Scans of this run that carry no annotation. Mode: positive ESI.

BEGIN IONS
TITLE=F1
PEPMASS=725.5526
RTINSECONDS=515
95.0870 12
121.1044 13
146.9796 25
163.9976 14
184.0746 100
184.1112 13
185.0772 20
186.1233 13
187.0791 12
206.0522 12
323.0868 13
329.2458 13
352.2015 16
365.3182 15
509.8310 13
542.4947 33
543.4888 14
570.4026 14
666.4818 28
667.4924 17
722.5860 13
725.5596 16
END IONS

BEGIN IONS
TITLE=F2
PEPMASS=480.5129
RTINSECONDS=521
110.0360 6
164.9302 6
184.1863 5
221.0763 7
228.2325 7
228.2535 6
230.2507 7
242.2836 6
254.2792 28
255.2806 9
257.2758 6
258.2811 5
263.1919 6
266.2870 6
282.3185 10
330.2317 5
342.2963 7
355.1427 6
395.4378 6
415.3797 6
464.5099 10
480.5102 100
END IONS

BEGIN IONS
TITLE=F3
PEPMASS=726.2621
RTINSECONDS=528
104.1093 31
110.0680 15
146.9826 21
183.2177 15
184.0739 19
188.0927 11
285.1189 11
337.2805 19
339.2852 11
361.2675 13
387.0736 12
544.5238 12
560.1687 13
586.7761 11
587.5398 14
589.5382 22
666.4736 23
667.4956 14
683.2340 100
684.2364 28
685.2321 71
687.2433 13
END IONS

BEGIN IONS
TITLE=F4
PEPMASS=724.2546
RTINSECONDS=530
103.1209 6
105.0352 4
106.0460 5
125.0072 5
165.0343 5
184.0721 100
185.0733 15
185.1338 5
264.2594 4
337.2714 6
542.4843 10
622.2625 4
643.2843 6
666.4835 17
667.4868 6
668.5056 7
683.2304 49
684.2364 20
684.3202 6
685.2358 25
686.2264 16
720.6074 5
END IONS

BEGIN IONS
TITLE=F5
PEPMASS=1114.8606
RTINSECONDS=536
228.7825 9
473.3158 28
473.3894 9
474.3273 12
475.3164 12
491.2244 10
491.3169 11
492.3821 11
493.3389 16
494.3632 48
494.5658 100
495.1709 11
495.2876 36
495.3684 15
495.5618 39
496.3113 12
639.2982 9
643.3062 15
645.2968 22
782.5555 12
808.5927 10
810.5724 9
END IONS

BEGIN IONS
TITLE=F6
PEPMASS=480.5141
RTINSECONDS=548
163.1487 3
214.9111 3
217.1021 3
226.2542 3
228.2311 4
230.2454 6
242.2850 5
254.2861 7
256.2598 7
257.2655 5
258.2758 8
259.2898 2
282.3285 2
283.3141 3
284.2955 3
391.3028 3
419.3032 3
433.3231 3
453.0608 3
464.5237 7
465.5166 7
480.5143 100
END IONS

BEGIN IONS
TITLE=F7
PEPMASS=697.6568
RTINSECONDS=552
119.0830 9
165.1171 12
184.0750 47
266.1515 9
286.3216 10
309.2119 9
337.2657 10
339.3504 9
358.3800 11
359.2268 13
359.2934 15
360.3232 100
361.3203 39
362.3274 12
362.3519 18
373.3365 15
389.3357 12
438.3065 12
441.3205 9
521.4494 13
656.4559 10
694.5435 13
END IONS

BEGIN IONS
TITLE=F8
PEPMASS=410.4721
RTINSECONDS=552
132.0968 11
149.0289 15
158.0576 11
159.1466 11
184.0708 28
185.0727 14
186.2237 13
214.2529 11
223.1001 13
226.9496 11
237.1441 12
245.0980 14
261.1713 15
264.2649 35
281.2943 14
286.1592 11
313.2446 11
320.3132 10
366.2041 10
370.2205 13
408.3791 18
410.4718 100
END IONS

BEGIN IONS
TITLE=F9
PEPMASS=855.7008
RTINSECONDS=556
146.0498 7
163.1437 7
165.0458 7
180.0774 7
184.0738 100
184.1196 7
185.0764 10
247.2410 6
257.2131 7
258.2023 8
283.0209 6
313.2717 6
317.1022 7
321.2001 12
374.2824 6
411.3723 7
502.5112 11
522.8810 7
714.9863 6
793.7399 7
794.5801 7
853.6823 12
END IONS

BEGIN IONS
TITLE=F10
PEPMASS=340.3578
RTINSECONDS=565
88.0738 9
109.1020 8
124.0889 9
127.0379 8
130.1213 12
139.0771 10
139.1100 9
150.1035 11
184.0724 9
200.0533 9
243.1415 7
253.0662 7
255.1120 9
257.1777 8
268.2604 8
270.3186 7
284.1554 7
296.1408 8
296.3050 8
298.3100 9
338.3364 15
340.3589 100
END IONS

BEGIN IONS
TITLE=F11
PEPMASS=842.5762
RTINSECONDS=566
109.0625 10
176.0797 9
179.7784 9
184.0734 100
185.0728 32
186.0837 13
219.1756 30
232.1778 13
264.0800 9
361.2266 11
362.3279 8
363.2330 9
363.2831 10
369.2152 10
413.2969 9
510.5612 12
543.3995 9
579.5389 8
698.6347 9
779.5001 10
781.5801 13
783.5715 10
END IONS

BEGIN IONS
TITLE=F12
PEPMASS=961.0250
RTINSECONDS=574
184.0664 10
306.1504 11
335.1230 12
341.1467 10
348.1321 10
462.3861 10
479.3584 15
479.9897 12
480.2641 10
480.5161 100
481.5232 75
482.5258 70
483.5262 25
484.0089 10
486.1760 12
489.3852 10
509.7051 14
510.5581 14
532.4088 10
538.6010 12
612.2111 11
671.7198 11
END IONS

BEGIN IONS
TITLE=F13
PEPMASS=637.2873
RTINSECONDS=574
99.0308 14
112.1227 16
131.0684 14
133.0863 15
163.1382 15
197.1733 15
231.1188 13
261.1518 16
264.2687 13
277.2018 14
291.1978 15
313.1038 13
335.1855 21
353.2018 14
363.2807 14
421.2427 15
449.1320 30
449.1760 14
450.1623 15
451.1310 15
581.2128 14
637.2892 100
END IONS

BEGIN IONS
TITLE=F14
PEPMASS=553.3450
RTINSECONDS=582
94.0669 4
95.0895 4
132.1053 4
224.1715 4
228.2313 6
240.2718 4
284.2992 4
285.2939 4
364.1660 5
441.2145 22
475.5177 4
492.5503 4
497.2816 100
498.2827 25
499.2724 7
499.3044 4
515.2764 5
534.7631 4
536.5724 5
538.3116 5
550.6270 21
551.6326 24
END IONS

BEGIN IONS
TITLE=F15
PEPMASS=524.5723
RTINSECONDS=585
158.1320 8
208.0881 8
246.1906 9
254.2850 19
255.2307 9
268.2979 12
269.2997 10
270.2784 39
271.2894 9
282.3145 8
283.2555 30
283.3071 13
478.5374 12
480.5064 25
481.5164 12
482.5403 12
506.5785 11
507.5684 9
521.5816 15
522.3239 9
522.5938 76
524.5783 100
END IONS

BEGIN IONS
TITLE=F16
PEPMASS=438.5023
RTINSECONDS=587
109.1005 5
113.0991 7
123.1139 6
126.0960 5
132.1033 5
176.0492 5
184.1107 5
186.2145 5
214.2056 5
214.2614 6
235.2676 6
240.2705 6
243.2925 5
275.1299 6
324.2946 5
337.2106 5
357.3786 5
390.2528 5
397.4124 6
410.3630 6
422.4829 5
438.5027 100
END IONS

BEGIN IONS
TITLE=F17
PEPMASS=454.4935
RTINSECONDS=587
110.1069 11
188.9895 8
198.2233 15
202.2108 12
226.2509 27
230.2480 16
231.2635 9
254.2862 35
256.2566 14
258.2863 18
259.2884 7
282.3098 12
283.3129 7
319.3135 8
361.9061 8
365.3478 9
395.3667 9
395.4773 8
430.2734 8
436.4896 19
437.4902 12
454.4963 100
END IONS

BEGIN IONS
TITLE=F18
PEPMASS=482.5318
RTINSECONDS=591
226.2530 6
228.2302 3
230.2506 2
240.2729 3
244.2674 1
254.2855 24
255.2877 4
256.2725 2
256.3094 2
258.2805 9
269.3045 2
282.3164 5
284.2915 2
286.3103 3
362.1283 1
464.5232 10
465.5151 5
466.5419 3
474.5038 1
478.7305 1
480.5168 27
482.5317 100
END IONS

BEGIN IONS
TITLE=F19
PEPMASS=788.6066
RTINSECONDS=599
76.9211 4
98.9841 3
124.0859 4
125.1288 3
156.9242 3
164.0080 5
171.1549 3
184.0722 100
185.0768 11
341.3140 3
417.3618 3
510.5600 7
523.5856 5
524.3950 4
579.5396 3
605.5477 11
627.5347 3
678.5704 4
722.5440 4
785.5773 5
786.6014 4
788.6000 8
END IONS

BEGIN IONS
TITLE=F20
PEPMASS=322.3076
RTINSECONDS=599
97.0543 11
106.0604 8
108.0513 10
108.0823 10
121.1016 9
123.1202 11
124.0704 20
148.1195 8
178.0837 7
185.1095 11
194.1500 13
201.1614 8
216.0944 9
235.1908 8
249.1400 14
250.1828 10
277.1177 10
277.1574 8
295.1683 10
307.1758 9
315.0079 9
322.3096 100
END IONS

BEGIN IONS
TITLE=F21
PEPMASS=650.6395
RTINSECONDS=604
121.1004 11
135.1222 10
172.0691 9
179.1892 9
252.2695 13
262.2520 15
264.2702 100
265.2717 33
282.2736 14
283.2793 13
292.2974 9
305.2353 9
322.3143 10
335.2311 9
339.3270 10
392.2655 11
429.3455 12
599.4932 9
632.6228 13
647.5448 13
647.6351 10
648.4734 12
END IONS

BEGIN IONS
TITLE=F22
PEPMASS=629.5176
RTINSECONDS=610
109.1094 14
151.1187 14
163.1266 18
197.0919 14
207.1492 17
217.1226 13
255.1716 14
307.2994 18
317.2294 14
317.3357 16
318.2215 18
359.1800 13
368.3929 14
373.2496 13
374.2711 14
374.3035 14
471.4295 14
492.0080 14
510.5865 21
513.5981 14
569.3549 13
629.5184 100
END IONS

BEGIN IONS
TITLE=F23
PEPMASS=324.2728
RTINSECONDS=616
93.0726 7
95.0835 6
98.0702 9
99.0134 14
99.0332 7
109.1002 5
121.0632 6
128.0619 8
140.0520 5
151.1138 7
154.0701 7
172.1694 6
196.2150 6
201.1292 7
205.1437 6
228.1256 6
238.1560 7
256.2643 5
266.1068 9
286.3214 7
322.3072 13
324.2741 100
END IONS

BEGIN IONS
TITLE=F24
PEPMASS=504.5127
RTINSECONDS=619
117.0744 16
124.0846 15
138.1295 14
139.0773 14
149.0947 18
151.1356 14
166.0970 19
201.1628 14
219.1720 13
265.1863 14
276.1873 16
277.1329 24
283.3186 14
308.1577 13
338.3520 13
352.1425 17
413.3541 15
427.0486 20
467.3630 18
490.4686 13
501.5107 15
504.5165 100
END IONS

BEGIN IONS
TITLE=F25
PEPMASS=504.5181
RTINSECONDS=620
121.0982 31
125.0831 30
125.1298 34
133.0905 38
140.1460 32
155.0140 35
175.1424 43
266.1748 37
268.3032 36
270.3126 46
271.2055 38
338.3539 34
380.4028 39
391.2923 37
403.2810 36
421.8277 33
457.4257 32
485.4853 32
500.3528 33
501.4258 100
501.5335 61
502.5384 62
END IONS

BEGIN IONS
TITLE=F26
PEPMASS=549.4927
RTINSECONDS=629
95.0950 13
119.1045 14
125.0942 13
127.1308 45
155.1624 25
233.2182 13
246.2208 13
250.2580 13
254.3217 21
270.2824 14
282.0756 18
286.2341 12
293.2588 15
355.3333 100
373.2444 13
377.3234 45
383.3676 27
479.7198 15
508.5053 15
528.6399 14
547.4967 20
549.4855 50
END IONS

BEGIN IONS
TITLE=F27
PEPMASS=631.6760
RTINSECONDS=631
95.0858 11
124.1606 13
135.1559 12
141.1677 11
249.2960 11
263.3277 14
275.3368 13
289.2376 12
313.3625 20
314.3734 16
319.3213 17
320.3248 13
321.3276 16
339.3785 18
468.4454 12
575.6693 12
576.6479 14
576.6763 13
577.6819 15
618.6154 12
629.7190 28
631.6713 100
END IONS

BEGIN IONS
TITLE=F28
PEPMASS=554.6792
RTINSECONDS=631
123.1547 47
135.1613 40
151.1919 44
163.2001 69
167.1875 49
183.1091 40
205.8131 51
229.8495 55
272.3353 69
290.3307 49
297.3694 46
311.3814 40
324.3943 39
385.4427 49
492.7104 56
509.5901 56
518.6274 41
520.7262 59
523.5518 42
551.5587 41
551.7747 57
551.8035 100
END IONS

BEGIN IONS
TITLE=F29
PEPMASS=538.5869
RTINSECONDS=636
238.2545 5
240.2648 4
252.2697 8
253.2758 6
262.2978 6
264.2625 21
265.2657 6
268.2901 5
280.2494 5
282.2714 6
282.3057 16
283.2589 4
286.3105 10
287.3121 6
297.3023 5
324.3574 4
441.4337 4
493.5236 4
520.5738 9
521.5763 5
536.5870 14
538.5894 100
END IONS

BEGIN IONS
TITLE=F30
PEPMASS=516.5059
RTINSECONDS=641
109.0965 12
124.0829 13
135.0310 17
146.0275 13
177.0733 15
194.9991 12
224.1228 13
226.2526 12
240.2583 12
254.2280 12
284.3268 14
347.8203 17
351.7274 15
416.4093 15
430.3929 13
486.4334 14
499.4833 14
502.4864 14
513.5668 19
514.4233 13
514.5253 100
516.5043 38
END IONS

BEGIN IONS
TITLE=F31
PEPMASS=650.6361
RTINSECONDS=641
131.0373 12
134.9571 12
165.1559 11
167.0285 11
199.1914 11
231.1282 11
233.2696 10
252.2652 26
253.2792 12
264.2638 100
265.2696 30
282.2723 27
283.2779 19
292.2888 20
294.2382 11
299.2304 12
336.3503 12
523.5875 13
647.6508 26
648.4975 10
648.5942 13
648.6313 17
END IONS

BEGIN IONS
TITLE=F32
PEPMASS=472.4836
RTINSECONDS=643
175.1086 10
185.1275 10
187.0827 9
219.1694 10
231.2525 12
235.0891 12
242.2625 10
244.1379 9
250.0526 10
271.1562 9
275.1774 11
353.7403 10
369.2687 9
370.2510 11
391.3581 13
406.3753 17
425.2772 11
429.2897 9
429.3263 10
429.3757 9
469.5071 12
472.4793 100
END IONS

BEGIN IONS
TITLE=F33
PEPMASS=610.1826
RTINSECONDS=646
147.0646 13
149.0415 23
167.0567 29
226.0633 12
239.0983 48
281.0475 23
282.3153 68
283.3161 18
285.0023 27
299.0617 47
301.0643 15
355.0685 100
356.0678 61
357.0664 31
415.0344 24
418.9930 12
419.9945 14
492.5649 17
520.5761 13
521.5823 12
607.5544 14
607.5943 20
END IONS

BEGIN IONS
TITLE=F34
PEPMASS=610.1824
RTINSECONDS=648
147.0650 20
164.9685 15
167.0566 15
221.0801 16
239.0947 33
268.2945 20
281.0485 18
282.3162 57
283.3186 30
299.0624 20
305.2496 13
341.3019 18
355.0686 100
356.0693 26
357.0695 22
358.0629 20
374.0850 17
415.0437 28
482.5323 14
520.5792 18
521.5770 21
522.5755 13
END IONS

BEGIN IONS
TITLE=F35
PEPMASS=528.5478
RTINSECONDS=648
101.0706 16
171.1996 18
177.1099 18
181.0836 14
255.2932 15
259.1283 15
261.1223 17
269.2932 24
272.3314 14
282.2785 15
283.3159 33
286.3077 15
305.1645 15
503.0617 14
505.5883 16
507.5602 41
525.5822 97
526.4117 19
526.4631 25
526.5291 16
526.5665 38
528.5449 100
END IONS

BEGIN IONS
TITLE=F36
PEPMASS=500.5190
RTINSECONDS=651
98.1111 14
115.0546 14
133.0717 13
147.0793 13
161.1335 13
162.1343 13
176.1217 13
241.2779 28
264.2698 50
264.3150 15
266.2549 15
268.2944 13
269.3104 14
286.3067 19
304.9376 40
307.1979 13
348.3285 17
457.3209 13
497.5475 65
498.4953 14
498.5475 44
500.5202 100
END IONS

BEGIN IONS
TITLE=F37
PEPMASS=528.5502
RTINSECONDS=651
137.1287 19
255.2985 19
268.3040 45
270.2821 21
282.3166 21
283.3207 30
286.3188 17
296.3250 20
306.3102 19
376.3338 20
399.2976 18
405.2218 18
415.2262 19
437.4740 17
507.5145 22
508.5217 18
525.5827 100
526.3669 17
526.4684 17
526.5408 37
526.5806 53
528.5508 83
END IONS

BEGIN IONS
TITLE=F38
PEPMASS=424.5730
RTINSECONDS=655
88.1019 51
102.1221 46
116.1430 82
141.0725 50
141.1528 63
144.1804 45
163.1219 62
173.2166 43
196.2152 54
201.2583 85
202.2595 100
214.1312 41
227.2126 41
246.1875 55
271.1913 39
278.7137 41
318.0078 58
330.2950 45
332.0062 42
358.3890 48
369.2795 40
422.8511 42
END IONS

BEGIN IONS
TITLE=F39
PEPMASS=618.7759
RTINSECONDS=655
106.1038 21
123.1242 22
123.1475 15
124.1222 48
124.1457 25
133.1239 15
166.1369 15
200.1952 20
231.2731 18
234.2151 16
265.3336 17
291.3158 31
438.4535 15
560.6644 100
561.6669 21
562.6717 18
569.7458 17
598.5734 15
605.7593 19
616.6112 16
616.7592 17
618.7782 76
END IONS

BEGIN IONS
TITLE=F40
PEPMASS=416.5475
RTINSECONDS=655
136.1131 64
165.2106 65
166.1395 68
178.2183 51
182.9764 52
200.1614 69
243.2021 61
243.2548 87
246.2624 73
247.2023 62
293.3110 65
301.3530 65
335.3290 69
345.3190 80
348.2957 57
371.3722 61
372.3537 58
375.4251 57
377.3111 56
413.1007 68
414.3624 62
414.5025 100
END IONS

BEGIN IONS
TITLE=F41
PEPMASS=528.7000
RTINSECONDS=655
79.9386 9
109.1376 10
124.1246 10
128.1569 11
151.1935 8
155.0533 8
179.1484 11
301.2219 8
388.7263 11
413.3351 9
414.4312 8
415.8448 9
466.7105 8
494.6863 8
507.7939 10
511.5505 9
513.6570 9
514.6828 10
525.7300 53
526.6834 15
526.7444 29
528.7043 100
END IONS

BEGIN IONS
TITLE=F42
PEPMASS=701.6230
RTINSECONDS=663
143.0558 7
147.1628 8
163.0458 8
166.1473 8
170.1741 11
177.1690 10
184.1293 100
252.2392 8
285.3555 7
326.3630 9
368.3463 8
442.6542 8
630.7760 8
651.9973 7
664.6627 8
685.6511 27
686.6506 32
698.7789 8
699.7300 7
699.7899 10
699.8882 7
701.6263 42
END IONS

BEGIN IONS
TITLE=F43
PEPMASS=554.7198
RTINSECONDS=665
119.1258 17
121.1016 15
185.8380 14
200.1586 14
243.1652 15
265.3211 20
283.3482 21
284.3517 16
301.2261 14
311.3875 91
377.3511 14
426.4253 15
464.6598 37
492.6934 27
493.7054 21
494.7063 15
507.6577 14
516.6804 23
517.6874 15
551.7937 34
552.7462 18
554.7180 100
END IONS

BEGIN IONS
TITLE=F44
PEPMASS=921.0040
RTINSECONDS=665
96.9588 15
200.9300 12
255.2061 22
255.2312 15
256.1606 16
257.0480 11
257.2165 28
258.2312 18
258.2543 21
259.2552 21
260.1587 11
260.2435 98
261.2048 15
261.2480 33
482.6676 15
520.6796 18
551.4916 12
577.7444 13
607.5747 27
663.6559 100
664.6600 57
665.6604 13
END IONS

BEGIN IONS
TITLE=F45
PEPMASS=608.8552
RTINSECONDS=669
129.1102 29
137.1703 31
149.0836 27
167.1067 37
283.7820 28
286.1009 28
301.3261 41
334.2715 27
356.1656 33
357.1906 30
461.4748 30
492.6982 56
494.6680 45
521.7565 34
521.7883 28
523.7548 31
569.3978 31
590.8150 40
605.7244 28
605.7595 100
606.7504 42
608.8586 46
END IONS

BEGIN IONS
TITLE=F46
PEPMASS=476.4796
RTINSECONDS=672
99.0424 14
123.0786 10
125.1024 12
135.1108 11
150.0591 11
167.0840 10
169.1199 16
188.1077 10
191.0333 11
199.0473 11
201.1054 12
221.1145 13
261.2218 9
267.1113 11
429.2635 11
430.3266 11
438.4673 11
460.4934 13
473.3702 17
473.4898 13
474.4674 11
476.4850 100
END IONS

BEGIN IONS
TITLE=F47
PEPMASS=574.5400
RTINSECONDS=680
117.0941 11
173.1320 12
175.1518 11
176.1292 11
191.1297 11
206.1235 11
209.1299 11
240.2762 13
262.2142 13
287.3187 11
312.2997 12
320.3228 12
339.2252 12
343.9387 10
441.2885 11
446.4144 11
516.6205 11
571.5997 13
572.5437 14
572.6042 12
572.7312 11
574.5394 100
END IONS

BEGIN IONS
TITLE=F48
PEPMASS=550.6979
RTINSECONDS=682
109.1148 6
139.0585 6
163.1632 7
226.2828 11
252.3039 19
254.3186 13
256.3000 14
264.3035 100
265.3044 33
268.3379 8
270.3164 12
278.3259 31
279.3269 8
282.3145 27
282.3527 16
298.3557 10
310.3528 6
311.3350 9
312.3276 8
534.6255 8
548.6100 12
550.6984 35
END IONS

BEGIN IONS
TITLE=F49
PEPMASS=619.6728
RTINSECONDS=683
124.1211 28
133.1196 55
135.1495 23
142.1552 23
151.1368 22
173.1964 22
177.1499 44
183.2110 24
239.2049 43
262.3126 27
264.3320 53
265.3250 30
283.3304 23
323.3835 27
341.3875 24
363.3445 23
363.3743 25
556.7305 29
616.7915 41
617.5743 22
617.7016 31
619.6724 100
END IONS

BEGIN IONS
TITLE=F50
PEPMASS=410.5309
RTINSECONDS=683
101.0863 66
125.1185 28
131.1126 29
138.1707 34
158.1914 100
173.2095 34
175.1852 23
176.2156 35
187.1362 25
187.2205 39
192.7720 24
201.1499 26
246.0553 30
251.1015 37
254.3027 26
281.2562 27
292.2741 33
293.1006 29
334.2336 35
363.3387 39
405.3084 30
408.4299 25
END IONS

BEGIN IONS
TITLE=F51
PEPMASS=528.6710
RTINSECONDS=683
123.0678 11
132.1298 11
190.1643 10
194.1934 11
273.1965 10
301.2396 10
310.3824 10
333.3474 9
420.1379 11
483.9860 9
491.1411 12
507.6987 11
508.5588 11
509.2270 11
521.6747 11
524.7260 15
525.7045 67
526.6474 40
526.6810 27
526.8319 10
527.1012 11
528.6675 100
END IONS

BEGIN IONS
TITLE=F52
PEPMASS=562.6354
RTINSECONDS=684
95.0660 16
107.9874 17
124.1131 41
149.0622 15
179.1419 17
197.0384 16
198.0611 15
235.1676 18
264.3222 17
284.3513 42
286.2957 20
289.1620 19
350.1993 19
391.3606 18
407.4502 15
415.0049 17
506.6703 30
517.3391 17
559.6711 22
559.7010 33
560.6903 30
562.6370 100
END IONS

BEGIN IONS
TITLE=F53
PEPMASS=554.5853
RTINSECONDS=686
226.2694 16
252.2843 26
254.2970 38
264.2847 100
265.2878 39
266.2956 12
270.2959 38
271.3046 12
282.2946 38
282.3347 27
283.2800 12
283.3285 21
298.3306 17
299.3279 12
311.3146 36
312.3198 16
492.5788 32
493.5757 11
551.6356 16
552.5895 13
552.6569 12
554.5854 49
END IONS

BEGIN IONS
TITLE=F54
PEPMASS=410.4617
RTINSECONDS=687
97.1022 12
111.1198 12
130.1658 10
133.9624 13
148.9511 9
149.0287 12
158.1628 76
185.0845 10
189.0293 9
195.0814 11
200.1391 11
200.2122 11
215.2336 12
230.1556 9
242.3021 12
256.2845 11
272.1625 10
301.1613 12
301.7376 10
340.1524 11
371.2277 9
410.4620 100
END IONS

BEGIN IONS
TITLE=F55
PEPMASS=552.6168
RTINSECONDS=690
121.1189 6
145.0660 4
250.2302 5
250.2874 5
251.2926 4
252.3036 16
253.3071 6
254.3211 20
264.3077 100
265.3114 38
266.3183 5
268.3380 9
270.3198 11
278.3240 7
279.3324 5
282.2632 4
282.3202 16
282.3549 14
283.3254 10
296.3476 7
311.3459 4
550.6850 14
END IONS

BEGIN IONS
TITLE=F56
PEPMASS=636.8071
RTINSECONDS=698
118.0121 75
133.1365 70
248.2702 73
262.3271 72
267.2484 73
313.3108 81
339.3799 85
350.4030 80
421.5115 70
455.4496 86
466.6505 78
520.7551 96
538.7322 69
590.4922 78
600.7430 72
600.7761 86
602.6361 69
618.8171 70
619.8284 77
633.7615 86
633.8260 91
634.7773 100
END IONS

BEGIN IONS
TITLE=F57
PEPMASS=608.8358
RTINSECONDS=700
111.1457 55
150.1793 31
227.2884 38
280.3446 27
311.3678 27
313.3641 46
333.3665 29
337.3746 37
338.3700 28
342.3924 29
366.3707 32
401.3307 32
431.4838 32
520.7252 100
521.7155 42
522.7348 50
547.7490 28
576.6705 28
606.7217 43
606.8127 29
606.8584 29
608.8395 28
END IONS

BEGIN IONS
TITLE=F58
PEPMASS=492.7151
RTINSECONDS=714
125.1135 5
149.0351 5
163.0533 5
169.1848 7
175.0953 7
187.1336 5
209.1837 5
251.2753 6
251.3131 6
255.2999 7
266.2210 7
348.1709 5
389.4581 5
413.4473 5
417.3534 5
454.6550 5
478.6942 21
489.5273 5
490.5263 7
490.6570 11
490.7377 6
492.7156 100
END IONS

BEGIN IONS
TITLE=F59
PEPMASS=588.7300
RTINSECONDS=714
110.1085 7
135.1218 8
135.1588 8
137.1539 8
138.1288 8
177.1453 8
259.2893 9
262.3298 9
283.3494 8
303.2552 7
304.3529 8
315.2915 10
331.3301 8
333.3126 9
357.4165 9
445.4579 7
487.5411 7
506.7384 8
585.7994 11
586.7278 10
586.7965 7
588.7318 100
END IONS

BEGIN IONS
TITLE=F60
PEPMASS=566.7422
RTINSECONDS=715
97.1361 37
111.1329 36
111.9181 39
145.1218 44
151.1661 36
151.2003 53
160.8822 43
162.0872 39
204.8015 44
218.9563 38
270.3170 53
281.7348 39
292.3206 41
315.3051 38
506.7254 67
510.7347 60
511.7354 40
520.7551 86
524.5375 37
530.3499 40
548.7234 50
548.7664 100
END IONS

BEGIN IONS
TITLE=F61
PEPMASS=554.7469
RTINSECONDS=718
230.1806 16
236.9131 15
260.2476 15
281.2136 18
297.2349 16
377.4389 17
413.4373 17
481.0767 18
492.1986 15
492.7099 18
492.7920 16
493.7104 43
494.7103 19
507.7435 17
508.7129 47
510.7248 47
534.7393 54
535.7347 34
551.8068 33
552.4774 15
552.7807 24
554.7515 100
END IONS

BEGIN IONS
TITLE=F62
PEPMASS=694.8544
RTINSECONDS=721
121.1396 12
132.1423 9
140.1868 9
150.1963 10
184.1340 8
186.2140 16
189.1719 8
240.2442 9
363.3579 8
365.4452 9
383.4637 9
454.6515 8
468.6658 8
483.6645 8
510.7203 8
511.7313 9
523.7786 8
539.7737 14
640.7758 14
691.8224 7
692.8401 8
694.8526 100
END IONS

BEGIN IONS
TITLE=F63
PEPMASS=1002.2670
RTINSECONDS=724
144.1362 81
258.1196 78
298.8397 68
315.2201 64
320.1273 79
326.3568 69
426.8550 72
439.2903 100
454.4729 77
483.6907 67
494.0460 64
494.8416 63
495.5724 79
495.7435 69
496.1382 72
496.4846 69
496.5722 86
499.3492 67
548.5612 78
839.5227 68
867.8545 68
880.8746 67
END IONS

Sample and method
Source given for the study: Pseudomonas aeruginosa group
Instrument: maXis
Run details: health: cystic fibrosis; setting: pH 7; material: sputum culture in artificial CF medium
Title: WinCF pH Experiments
Accession: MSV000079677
